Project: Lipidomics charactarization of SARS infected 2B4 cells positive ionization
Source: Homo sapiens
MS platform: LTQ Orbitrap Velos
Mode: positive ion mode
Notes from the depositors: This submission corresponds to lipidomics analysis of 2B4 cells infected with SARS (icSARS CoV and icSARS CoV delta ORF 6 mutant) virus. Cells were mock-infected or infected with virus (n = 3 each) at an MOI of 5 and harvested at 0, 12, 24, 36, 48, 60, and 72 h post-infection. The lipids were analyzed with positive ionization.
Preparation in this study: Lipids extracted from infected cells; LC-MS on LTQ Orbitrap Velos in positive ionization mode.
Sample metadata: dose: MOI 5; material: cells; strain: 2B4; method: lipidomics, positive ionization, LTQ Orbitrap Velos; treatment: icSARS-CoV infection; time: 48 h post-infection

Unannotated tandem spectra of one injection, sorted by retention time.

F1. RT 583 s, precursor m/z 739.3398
201.029; 0.08
249.004; 0.67
323.095; 0.18
401.181; 0.08
651.431; 0.06
667.318; 0.09
679.437; 0.33
721.324; 0.11
722.432; 0.29
739.349; 1.00

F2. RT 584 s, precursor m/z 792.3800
102.128; 1.00
184.073; 0.13
249.066; 0.11
250.068; 0.10
251.071; 0.03
741.348; 0.61

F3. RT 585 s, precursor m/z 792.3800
606.537; 0.06
607.537; 0.17
732.529; 0.03
739.415; 0.05
741.362; 1.00
757.354; 0.44
774.345; 0.07
775.380; 0.17

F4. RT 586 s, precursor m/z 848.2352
541.248; 0.03
643.350; 0.24
715.405; 0.55
741.389; 0.36
759.363; 0.56
813.235; 0.14
831.395; 1.00
832.213; 0.04

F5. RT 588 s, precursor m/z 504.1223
134.994; 0.07
175.062; 0.52
209.081; 1.00
300.998; 0.59
319.013; 0.67
342.166; 0.37
469.216; 0.64
485.299; 0.04
486.424; 0.15
487.137; 0.78

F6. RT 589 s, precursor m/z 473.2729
183.099; 0.05
201.096; 0.43
255.140; 0.43
273.146; 0.52
327.201; 0.08
329.167; 0.03
401.213; 1.00
401.827; 0.04
455.280; 0.48

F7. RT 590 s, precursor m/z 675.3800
201.050; 0.24
273.123; 0.34
274.121; 0.30
402.189; 0.28
403.206; 0.30
457.262; 0.25
474.265; 0.23
475.273; 0.38
603.341; 1.00
657.377; 0.69

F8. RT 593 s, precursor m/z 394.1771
191.075; 0.10
227.027; 1.00
376.343; 0.05
377.106; 0.27

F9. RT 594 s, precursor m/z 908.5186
401.181; 0.07
529.261; 0.06
601.350; 0.15
619.321; 0.04
729.365; 0.54
747.408; 0.25
801.458; 0.90
819.450; 0.46
873.480; 0.13
891.521; 1.00

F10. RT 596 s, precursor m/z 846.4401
415.271; 1.00
432.296; 0.51
661.626; 0.54
741.440; 0.63
757.516; 0.17
811.460; 0.95
812.491; 0.19
827.627; 0.33
828.600; 0.61
829.520; 0.45

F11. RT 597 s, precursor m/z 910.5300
650.626; 0.10
730.393; 0.17
731.363; 0.42
749.414; 0.18
802.398; 0.14
803.449; 0.82
820.429; 0.10
821.463; 0.35
875.598; 0.16
893.504; 1.00

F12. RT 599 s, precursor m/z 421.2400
291.092; 0.70
292.071; 1.00
403.231; 0.05
404.237; 0.16

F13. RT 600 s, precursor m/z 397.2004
119.048; 1.00
133.041; 0.03
263.107; 0.15
277.109; 0.05
379.252; 0.12

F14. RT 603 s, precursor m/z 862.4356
517.063; 0.09
518.204; 0.10
677.655; 0.19
695.491; 0.12
809.597; 0.13
811.530; 0.18
827.415; 0.82
844.460; 0.66
845.470; 1.00
850.958; 0.09

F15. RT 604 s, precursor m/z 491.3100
401.204; 0.04
402.205; 0.15
430.804; 0.15
435.281; 0.04
456.272; 0.04
473.392; 0.18
474.269; 0.72
474.921; 0.05
479.861; 0.11
482.836; 1.00

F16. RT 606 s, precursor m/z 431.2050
119.013; 0.32
134.997; 1.00
254.282; 0.03
279.050; 0.08
281.146; 0.04
297.084; 0.52
413.190; 0.17

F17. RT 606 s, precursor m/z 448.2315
239.153; 0.05
297.234; 0.09
309.102; 0.06
413.249; 0.04
430.421; 0.12
431.220; 1.00
439.394; 0.14

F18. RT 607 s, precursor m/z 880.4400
448.228; 0.12
449.198; 0.12
450.225; 0.25
497.355; 0.06
665.292; 0.47
711.421; 0.07
827.505; 0.12
845.452; 1.00
862.461; 0.49
863.500; 0.71

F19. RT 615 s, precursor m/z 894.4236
447.173; 0.05
448.148; 0.09
463.216; 0.09
659.433; 0.05
787.463; 0.08
841.539; 0.08
851.431; 0.10
859.437; 1.00
876.278; 0.22
877.530; 0.22

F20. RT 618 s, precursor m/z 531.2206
270.284; 0.05
501.254; 0.10
512.359; 0.04
513.241; 1.00
514.249; 0.12

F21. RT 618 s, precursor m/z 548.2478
191.133; 0.06
363.193; 0.05
381.265; 0.05
441.242; 0.04
495.232; 0.04
497.445; 0.06
513.278; 1.00
530.380; 0.28
531.310; 0.74
540.016; 0.04

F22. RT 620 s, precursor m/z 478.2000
119.032; 0.71
120.030; 0.38
251.129; 0.15
253.096; 0.19
358.122; 0.17
415.220; 0.29
432.216; 1.00
460.225; 0.58
461.238; 0.77
469.941; 0.91

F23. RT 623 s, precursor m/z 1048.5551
741.405; 0.05
843.448; 0.27
869.518; 0.06
887.494; 0.05
915.501; 0.82
941.478; 0.43
959.519; 0.42
1013.561; 0.08
1030.699; 0.10
1031.544; 1.00

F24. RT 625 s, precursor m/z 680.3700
494.375; 0.05
495.376; 0.09
634.315; 0.03
645.450; 0.18
662.433; 0.54
663.431; 1.00

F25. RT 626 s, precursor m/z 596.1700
149.023; 0.06
150.026; 0.03
193.049; 0.31
194.052; 0.21
195.054; 0.10
579.139; 1.00

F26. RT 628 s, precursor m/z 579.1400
149.023; 0.76
150.026; 0.32
151.028; 0.06
193.049; 1.00
194.053; 0.56
195.054; 0.16
386.094; 0.03
579.140; 0.16

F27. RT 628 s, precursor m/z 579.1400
148.975; 0.15
149.968; 0.07
193.017; 1.00
194.011; 0.58
194.987; 0.14
534.137; 0.03
535.183; 0.03

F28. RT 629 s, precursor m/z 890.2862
149.023; 0.36
193.049; 0.76
237.075; 1.00
279.122; 0.12
385.090; 0.41
429.117; 0.42
437.194; 0.11
471.163; 0.19
475.348; 0.12
577.132; 0.18

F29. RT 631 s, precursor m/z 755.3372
337.084; 0.08
465.247; 0.17
555.235; 0.29
621.326; 0.09
636.308; 0.13
665.286; 0.40
683.303; 1.00
737.458; 0.43
738.481; 0.34
743.729; 0.19

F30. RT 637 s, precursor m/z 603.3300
201.044; 0.15
202.039; 0.11
330.133; 0.10
401.207; 0.19
402.202; 0.31
403.210; 0.43
513.266; 0.12
530.291; 0.35
531.243; 1.00
585.317; 0.37

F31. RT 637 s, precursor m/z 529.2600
201.077; 0.21
311.136; 0.05
329.165; 0.29
383.240; 0.05
401.243; 1.00
419.224; 0.05
511.286; 0.35

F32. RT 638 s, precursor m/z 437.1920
210.111; 0.42
221.214; 0.11
227.126; 0.19
228.161; 0.24
365.277; 0.15
402.358; 0.11
418.409; 0.09
419.399; 1.00
420.358; 0.60
428.269; 0.11

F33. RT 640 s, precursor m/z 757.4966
343.140; 0.40
437.219; 1.00
459.354; 0.07
651.460; 0.09
663.366; 0.06
697.423; 0.06
711.214; 0.08
722.472; 0.11
739.444; 0.36
740.467; 0.11

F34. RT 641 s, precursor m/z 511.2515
201.076; 0.15
311.122; 0.22
329.132; 0.21
383.208; 0.21
401.237; 1.00
403.182; 0.25
421.194; 0.45
439.206; 0.40
467.287; 0.31
493.279; 0.45

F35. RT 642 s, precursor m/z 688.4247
240.215; 0.40
241.192; 0.56
242.203; 0.37
343.255; 0.48
344.304; 0.98
345.327; 1.00
346.350; 0.45
653.499; 0.39
670.400; 0.29
671.442; 0.59

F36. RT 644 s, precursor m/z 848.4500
415.204; 0.84
416.223; 0.98
417.293; 1.00
432.326; 0.65
433.272; 0.93
434.239; 0.60
763.489; 0.10
813.382; 0.16
830.535; 0.11
837.214; 0.13

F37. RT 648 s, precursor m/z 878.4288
447.148; 0.34
448.217; 0.20
464.345; 0.07
577.561; 0.21
815.510; 0.42
832.673; 0.08
843.477; 0.69
859.908; 0.10
860.528; 0.27
861.552; 1.00

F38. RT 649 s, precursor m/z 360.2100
135.080; 0.08
136.083; 0.10
137.087; 0.05
161.096; 0.14
162.099; 0.18
163.101; 0.07
191.106; 0.63
192.110; 1.00
193.112; 0.76
230.904; 0.03

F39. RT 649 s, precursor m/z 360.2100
162.057; 0.03
191.065; 0.70
192.073; 1.00
193.065; 0.56

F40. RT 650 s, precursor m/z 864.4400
679.508; 0.14
687.403; 0.07
729.435; 0.05
743.472; 0.05
757.490; 0.05
759.482; 0.39
818.409; 0.06
829.539; 0.23
846.621; 0.35
847.585; 1.00

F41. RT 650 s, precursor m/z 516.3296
193.038; 0.16
427.236; 0.17
428.156; 0.54
430.151; 0.11
471.239; 0.12
472.202; 0.51
473.323; 0.23
481.288; 0.21
498.362; 0.52
499.313; 1.00

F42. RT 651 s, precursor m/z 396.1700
135.080; 0.36
161.096; 0.29
173.096; 0.03
191.107; 0.64
227.083; 0.04
228.086; 0.03
229.080; 1.00

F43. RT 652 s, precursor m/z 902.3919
227.227; 0.07
469.139; 0.06
604.304; 0.06
841.170; 0.06
844.231; 0.09
866.813; 0.07
867.526; 0.15
872.329; 0.07
884.453; 0.30
885.589; 1.00

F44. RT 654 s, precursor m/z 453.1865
210.137; 0.36
226.154; 0.13
227.172; 0.24
243.100; 0.10
244.145; 0.18
261.169; 0.18
319.198; 0.13
435.341; 0.97
436.310; 0.25
453.191; 1.00

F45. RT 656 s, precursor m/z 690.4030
401.198; 0.11
473.283; 0.07
529.296; 0.09
583.346; 0.70
584.042; 0.03
601.326; 1.00
602.019; 0.04
655.403; 0.09
673.362; 0.72

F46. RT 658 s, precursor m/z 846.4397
279.119; 0.06
397.220; 0.06
415.281; 0.79
432.277; 1.00
529.611; 0.06
660.859; 0.06
674.868; 0.05
695.369; 0.05
756.364; 0.06
829.636; 0.21

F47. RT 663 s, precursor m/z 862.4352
448.411; 0.12
677.605; 0.31
685.655; 0.12
690.518; 0.12
809.494; 0.13
816.604; 0.14
826.471; 0.15
827.519; 1.00
844.558; 0.48
845.573; 0.47

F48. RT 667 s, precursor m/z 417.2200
119.085; 1.00
120.089; 0.62
121.092; 0.15

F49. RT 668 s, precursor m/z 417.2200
119.063; 1.00
120.051; 0.71
121.040; 0.18
126.983; 0.07
133.014; 0.07
278.079; 0.06
279.075; 0.07
295.103; 0.05
296.094; 0.17
297.073; 0.23

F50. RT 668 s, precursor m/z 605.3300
135.026; 0.14
136.016; 0.04
419.235; 0.03
420.225; 0.07
493.308; 0.31
494.263; 1.00
494.962; 0.04
588.325; 0.04

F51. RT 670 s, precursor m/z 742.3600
401.212; 0.08
452.199; 0.10
541.263; 0.08
542.283; 0.24
608.310; 0.09
651.356; 0.14
652.341; 1.00
670.345; 0.46
698.412; 0.22
724.363; 0.25

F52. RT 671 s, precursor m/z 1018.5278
401.443; 0.17
575.543; 0.23
651.190; 0.23
715.590; 0.18
946.500; 0.18
965.635; 0.22
983.558; 0.75
992.590; 1.00
1000.545; 0.65
1001.648; 0.63

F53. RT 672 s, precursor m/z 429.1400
149.023; 0.42
193.049; 1.00
194.053; 0.77
217.086; 0.37
218.089; 0.41
342.068; 0.47
343.071; 0.34
360.079; 0.42
361.081; 0.29
429.146; 0.33

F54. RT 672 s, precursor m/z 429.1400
193.044; 0.32
194.044; 0.27
195.049; 0.05
199.055; 0.04
200.068; 0.05
218.080; 0.05
262.112; 0.06
341.096; 0.29
342.080; 1.00
343.072; 0.28

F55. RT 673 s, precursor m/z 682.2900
341.126; 0.20
342.117; 0.22
472.200; 0.32
473.186; 0.81
491.191; 0.32
544.258; 0.19
545.264; 0.72
566.254; 1.00
610.222; 0.19
638.324; 0.34

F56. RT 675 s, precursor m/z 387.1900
149.023; 0.05
150.027; 0.03
175.015; 0.15
231.078; 0.08
275.068; 0.11
331.130; 1.00
387.185; 0.05

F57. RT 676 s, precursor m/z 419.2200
107.039; 0.10
134.997; 1.00
209.194; 0.05
325.161; 0.10
342.165; 0.05
363.165; 0.09
384.235; 0.07
401.251; 0.18
402.251; 1.00
410.810; 0.06

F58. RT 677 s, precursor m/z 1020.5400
602.458; 0.06
603.474; 0.07
785.644; 0.09
803.594; 0.11
930.699; 0.06
931.553; 0.15
957.602; 0.06
985.630; 1.00
1002.398; 0.20
1003.656; 0.17

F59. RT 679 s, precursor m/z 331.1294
83.063; 0.08
101.077; 0.03
174.998; 0.57
180.975; 0.05
227.008; 0.07
231.028; 0.35
275.050; 1.00
285.133; 0.03
312.217; 0.04
313.166; 0.18

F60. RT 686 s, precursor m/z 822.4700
732.434; 0.07
733.430; 0.09
804.479; 1.00
805.472; 0.83
806.223; 0.03

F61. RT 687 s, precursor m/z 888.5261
282.999; 1.00
606.631; 0.25
627.603; 0.28
628.594; 0.84
754.448; 0.18
852.700; 0.17
853.474; 0.73
870.520; 0.95
871.581; 0.41
880.054; 0.17

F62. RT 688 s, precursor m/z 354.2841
103.085; 1.00
175.097; 0.76
337.186; 0.42

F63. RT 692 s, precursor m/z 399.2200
119.041; 1.00
120.038; 0.08
128.963; 0.07
133.009; 0.06
261.057; 0.18
263.068; 0.11
279.067; 0.28
299.112; 0.14
363.157; 0.14
381.198; 0.32

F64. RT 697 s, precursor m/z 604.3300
111.044; 0.04
129.055; 0.03
135.080; 1.00
201.112; 0.04
209.117; 0.39
235.096; 0.11
325.179; 0.06
419.221; 0.14
493.258; 0.11

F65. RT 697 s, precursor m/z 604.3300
134.980; 0.12
419.210; 0.07
493.259; 1.00
569.271; 0.13
587.348; 0.07
592.579; 0.08

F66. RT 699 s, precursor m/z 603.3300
201.050; 0.21
202.040; 0.15
227.149; 0.25
401.179; 0.08
402.200; 0.15
403.193; 0.26
457.290; 0.16
531.275; 0.22
585.342; 0.17
591.901; 1.00

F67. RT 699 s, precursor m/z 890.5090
401.179; 0.11
529.264; 0.09
583.309; 0.09
601.336; 0.27
673.374; 0.08
729.379; 0.21
783.462; 1.00
801.426; 0.63
855.456; 0.12
873.506; 0.28

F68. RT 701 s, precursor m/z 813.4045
207.922; 0.04
441.218; 0.22
459.219; 0.21
590.294; 0.10
627.583; 0.04
628.542; 0.17
683.351; 0.35
708.740; 0.04
709.342; 1.00
795.387; 0.08

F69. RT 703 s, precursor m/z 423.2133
293.030; 0.28
294.054; 0.20
367.154; 0.07
377.301; 0.08
387.280; 0.08
388.397; 0.13
404.266; 0.07
405.232; 0.57
406.306; 0.26
423.216; 1.00

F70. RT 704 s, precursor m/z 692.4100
255.109; 0.06
457.258; 0.08
474.288; 0.07
475.275; 0.16
602.376; 0.11
603.350; 0.53
621.359; 0.08
657.355; 1.00
674.561; 0.07
675.419; 0.74

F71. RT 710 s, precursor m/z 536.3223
281.033; 0.04
501.266; 1.00
501.891; 0.03
503.120; 0.07
517.303; 0.05
518.396; 0.12
519.201; 0.26
527.079; 0.04

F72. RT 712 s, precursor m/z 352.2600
270.270; 1.00
317.225; 0.04
334.238; 0.20
335.248; 0.49

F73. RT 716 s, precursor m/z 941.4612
401.210; 0.15
541.271; 0.16
601.342; 0.18
651.320; 0.24
741.378; 0.18
807.442; 0.18
851.417; 1.00
869.414; 0.38
897.514; 0.42
923.474; 0.26

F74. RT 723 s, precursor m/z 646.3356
135.029; 0.09
419.247; 0.11
428.392; 0.06
528.510; 0.06
535.318; 1.00
611.331; 0.21
628.590; 0.14
629.458; 0.05

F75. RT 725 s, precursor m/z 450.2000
135.080; 0.15
161.096; 0.11
173.096; 0.04
191.106; 1.00
209.072; 0.04
253.098; 0.04
265.099; 0.03
283.109; 0.14

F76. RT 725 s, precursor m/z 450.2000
173.052; 0.08
191.069; 0.58
265.080; 0.09
283.085; 1.00
336.219; 0.04
403.105; 0.15
415.168; 0.65
431.280; 0.04
432.253; 0.07
433.206; 0.09

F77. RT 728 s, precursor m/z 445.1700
149.022; 0.10
193.049; 0.36
194.052; 0.21
217.085; 0.11
218.089; 0.13
341.065; 0.11
342.068; 0.42
359.076; 0.11
360.079; 0.53
428.141; 1.00

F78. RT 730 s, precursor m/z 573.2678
388.320; 0.04
525.365; 0.08
538.279; 0.04
543.352; 0.18
555.289; 1.00
556.330; 0.26
561.841; 0.05
564.462; 0.13

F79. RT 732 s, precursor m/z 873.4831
255.118; 0.07
273.104; 0.06
401.276; 0.10
455.242; 0.08
473.272; 0.14
601.354; 0.09
673.388; 0.05
801.462; 0.19
856.195; 1.00
857.177; 0.05

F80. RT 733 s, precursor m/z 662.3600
135.080; 0.47
136.084; 0.22
149.023; 1.00
191.106; 0.15
193.049; 0.91
209.117; 0.14
217.085; 0.18
237.075; 0.15
341.064; 0.14
385.091; 0.16

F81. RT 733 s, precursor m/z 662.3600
193.000; 0.18
429.107; 0.12
477.263; 0.15
494.285; 0.41
495.281; 0.71
577.164; 0.37
619.197; 0.22
627.343; 0.19
644.547; 0.14
645.351; 1.00

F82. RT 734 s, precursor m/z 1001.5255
401.204; 0.51
529.366; 0.51
583.333; 0.19
601.364; 0.64
729.423; 0.40
783.478; 0.19
801.472; 0.87
911.536; 0.31
929.524; 1.00
983.550; 0.42

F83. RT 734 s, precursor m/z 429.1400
149.023; 0.62
150.027; 0.33
193.050; 0.68
194.053; 0.59
217.086; 0.39
218.089; 0.44
342.069; 1.00
343.071; 0.73
360.079; 0.76
361.082; 0.60

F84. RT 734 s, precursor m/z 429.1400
119.059; 0.06
133.067; 0.05
193.015; 0.12
194.017; 0.10
215.059; 0.06
228.240; 0.05
341.054; 0.34
342.060; 1.00
343.036; 0.29
411.223; 0.08

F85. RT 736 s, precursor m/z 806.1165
184.073; 0.28
185.059; 0.16
197.071; 0.11
233.026; 0.39
568.133; 0.38
632.095; 0.59
681.070; 0.10
708.123; 0.09
725.128; 0.27
789.090; 1.00

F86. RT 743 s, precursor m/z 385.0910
149.023; 0.07
175.039; 0.02
193.049; 0.25
249.146; 0.10
279.156; 0.05
285.122; 0.07
341.065; 0.28
349.234; 0.25
359.076; 0.15
385.091; 1.00

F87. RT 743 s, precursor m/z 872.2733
149.023; 0.62
193.049; 1.00
237.075; 0.15
341.065; 0.14
359.075; 0.16
385.091; 0.34
427.137; 0.10
429.117; 0.21
621.160; 0.11
855.248; 0.18

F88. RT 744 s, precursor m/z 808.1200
184.073; 1.00
185.077; 0.06
227.201; 0.05
233.026; 0.06
570.134; 0.03
634.091; 0.11
710.125; 0.03
791.092; 0.28

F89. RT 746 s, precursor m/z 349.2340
249.125; 0.62
261.089; 0.03
279.147; 1.00
319.216; 0.05
321.196; 0.06
331.222; 0.17

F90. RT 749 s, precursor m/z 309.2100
115.111; 0.05
161.165; 0.03
221.112; 0.59
249.177; 0.03
253.096; 1.00
263.149; 0.09
277.233; 0.58
281.233; 0.08
291.188; 0.41
292.229; 0.03

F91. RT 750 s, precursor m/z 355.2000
179.067; 0.04
215.044; 0.08
221.151; 0.42
249.146; 0.46
285.009; 0.10
285.123; 0.07
291.229; 0.04
319.223; 1.00
355.201; 0.19

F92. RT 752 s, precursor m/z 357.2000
217.041; 0.08
221.151; 0.44
249.146; 0.48
250.149; 0.04
287.119; 0.07
291.229; 0.05
319.224; 1.00
320.227; 0.11
321.229; 0.05
357.197; 0.20

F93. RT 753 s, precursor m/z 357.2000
287.097; 0.12
319.209; 1.00
320.182; 0.27
321.184; 0.08
339.167; 0.03

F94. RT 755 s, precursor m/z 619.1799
148.982; 0.17
193.027; 0.38
385.105; 0.18
510.165; 0.08
533.135; 0.93
574.187; 0.18
601.466; 1.00
602.367; 0.52
610.179; 0.73
610.885; 0.13

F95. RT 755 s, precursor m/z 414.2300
134.026; 0.04
247.135; 0.03
263.108; 0.26
279.087; 0.16
280.100; 0.24
379.215; 0.04
396.238; 0.32
397.184; 1.00

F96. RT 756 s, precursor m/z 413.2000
119.043; 0.07
133.026; 0.17
263.115; 0.03
279.108; 1.00
395.172; 0.27

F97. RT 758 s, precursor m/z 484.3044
395.240; 0.15
398.192; 0.11
411.213; 0.06
424.258; 0.08
438.308; 0.06
449.329; 0.06
454.402; 0.08
466.277; 0.37
467.325; 1.00
475.897; 0.13

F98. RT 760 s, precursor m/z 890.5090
255.131; 0.12
401.204; 0.23
455.271; 0.22
473.276; 0.27
601.340; 0.21
655.392; 0.22
673.408; 0.33
801.457; 0.81
855.521; 1.00
873.572; 0.16

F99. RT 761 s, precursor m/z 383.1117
149.006; 0.68
217.070; 1.00
297.018; 0.85
365.191; 0.05

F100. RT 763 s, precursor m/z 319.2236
221.122; 0.28
249.122; 1.00
261.171; 0.41
273.195; 0.03
291.201; 0.06
301.194; 0.23

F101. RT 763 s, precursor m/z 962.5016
385.206; 0.04
419.258; 0.13
493.260; 0.58
567.360; 0.21
643.353; 0.05
777.510; 1.00
811.409; 0.05
851.585; 0.49
944.690; 0.10
945.549; 0.48

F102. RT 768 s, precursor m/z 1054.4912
385.677; 0.43
777.494; 0.35
903.300; 0.35
927.373; 0.34
969.571; 0.33
995.120; 0.35
1008.355; 0.46
1019.718; 0.76
1036.709; 0.67
1037.755; 1.00

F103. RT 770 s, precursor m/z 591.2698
519.207; 0.02
531.400; 0.01
535.275; 0.02
555.499; 0.02
561.056; 0.09
573.389; 0.19
574.351; 0.24
582.188; 0.09
582.891; 0.02
591.278; 1.00

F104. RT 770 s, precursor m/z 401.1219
183.038; 0.08
191.047; 0.08
201.051; 1.00
233.137; 0.23
234.108; 0.24
255.125; 0.54
329.106; 0.35
355.216; 0.09
365.234; 0.08
383.189; 0.33

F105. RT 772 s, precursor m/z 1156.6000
754.804; 0.05
761.730; 0.06
823.485; 0.04
956.676; 0.04
1090.282; 0.04
1121.415; 0.06
1138.391; 0.07
1139.145; 0.05
1139.843; 1.00
1140.813; 0.05

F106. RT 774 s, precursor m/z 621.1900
149.023; 1.00
150.026; 0.38
193.049; 0.69
194.053; 0.34
217.086; 0.10
360.079; 0.08
386.095; 0.09
534.111; 0.15
535.113; 0.16
621.187; 0.17

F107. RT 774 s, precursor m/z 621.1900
148.963; 0.20
193.009; 0.30
194.014; 0.15
385.094; 0.13
386.087; 0.20
533.134; 0.19
534.141; 1.00
535.114; 0.53
603.364; 0.21
604.393; 0.13

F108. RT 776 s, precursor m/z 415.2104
119.039; 1.00
120.061; 0.58
126.986; 0.07
133.009; 0.06
277.092; 0.05
278.109; 0.06
295.098; 0.16
296.111; 0.26
398.244; 0.06
399.279; 0.05

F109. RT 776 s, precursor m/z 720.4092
145.869; 0.05
184.073; 1.00
195.143; 0.05
227.200; 0.07
251.884; 0.05
311.146; 0.05
429.728; 0.05
607.234; 0.16
629.706; 0.05
709.935; 0.04

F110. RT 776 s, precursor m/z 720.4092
184.016; 0.30
227.230; 0.05
493.251; 0.17
535.435; 0.14
607.241; 0.24
685.459; 0.07
702.671; 0.33
703.446; 1.00
708.896; 0.20
711.682; 0.20

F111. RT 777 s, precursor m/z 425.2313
119.040; 1.00
133.044; 0.14
141.028; 0.09
161.083; 0.11
187.074; 0.09
215.068; 0.27
275.133; 0.22
291.112; 0.21
407.281; 0.14
408.331; 0.16

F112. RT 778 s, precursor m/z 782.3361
184.038; 0.36
679.777; 0.05
722.595; 0.06
723.527; 0.18
728.269; 0.04
747.275; 1.00
747.999; 0.03
752.349; 0.11
764.649; 0.10
765.439; 0.59

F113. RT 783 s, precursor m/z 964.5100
209.177; 0.06
493.309; 0.24
494.259; 0.47
495.251; 0.32
777.401; 0.08
778.454; 0.33
779.429; 1.00
929.525; 0.13
946.388; 0.07
947.544; 0.72

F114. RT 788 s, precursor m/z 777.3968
107.049; 0.04
135.080; 1.00
173.096; 0.20
191.106; 0.05
209.117; 0.43
325.179; 0.40
493.258; 0.07

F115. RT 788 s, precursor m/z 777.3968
209.027; 0.05
325.147; 0.11
493.269; 1.00
609.296; 0.56
741.385; 0.03

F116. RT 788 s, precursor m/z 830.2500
149.023; 0.42
150.026; 0.16
193.049; 1.00
194.052; 0.43
195.054; 0.12
359.075; 0.10
385.091; 0.14
386.094; 0.18
387.097; 0.12
813.229; 0.18

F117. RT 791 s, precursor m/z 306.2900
122.065; 0.14
123.057; 0.06
256.262; 0.09
257.255; 1.00
258.236; 0.07
287.262; 0.38
288.222; 0.03

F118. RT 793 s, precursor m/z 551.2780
135.013; 0.24
159.021; 0.16
265.076; 1.00
267.089; 0.14
285.109; 0.13
325.143; 0.14
327.167; 0.98
431.208; 0.13
457.242; 0.35
533.294; 0.24
